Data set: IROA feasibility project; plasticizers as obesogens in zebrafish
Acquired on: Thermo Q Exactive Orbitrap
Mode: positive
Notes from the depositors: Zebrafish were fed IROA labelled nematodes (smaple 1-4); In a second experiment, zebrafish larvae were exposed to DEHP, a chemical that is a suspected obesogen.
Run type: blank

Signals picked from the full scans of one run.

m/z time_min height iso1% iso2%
102.535 2.84 2.7e4 - -
80.016 2.84 1.8e4 - -
79.520 2.85 8.7e4 - -
85.028 2.85 3.1e4 - -
121.037 2.85 1.7e4 - -
82.022 2.88 2.0e4 - -
103.061 2.91 1.8e4 - -
139.050 2.92 1.9e4 - -
102.535 2.93 3.1e4 - -
102.535 2.95 2.2e4 - -
76.039 2.97 4.6e4 - -
102.535 2.99 2.4e4 - -
78.997 3.04 1.7e4 - -
103.061 3.05 1.8e4 - -
102.535 3.05 2.5e4 - -
102.535 3.11 2.7e4 - -
154.941 3.13 4.5e4 - -
82.022 3.13 1.9e4 - -
76.039 3.17 4.7e4 - -
128.006 3.21 2.6e4 - -
103.061 3.22 1.7e4 - -
90.548 3.23 2.7e4 - -
151.994 3.24 2.9e4 - -
102.535 3.25 2.7e4 - -
103.061 3.27 1.7e4 - -
82.022 3.29 1.9e4 - -
146.029 3.31 5.6e4 - -
103.061 3.31 2.0e4 - -
102.535 3.34 2.8e4 - -
205.997 3.34 2.6e4 - -
116.011 3.35 1.7e4 - -
102.535 3.37 2.4e4 - -
142.962 3.37 5.1e4 - -
82.022 3.38 1.7e4 - -
142.958 3.40 2.3e4 - -
102.535 3.42 2.3e4 - -
97.526 3.43 1.9e4 - -
102.535 3.44 2.4e4 - -
167.977 3.47 1.1e5 - -
79.520 3.47 1.0e5 - -
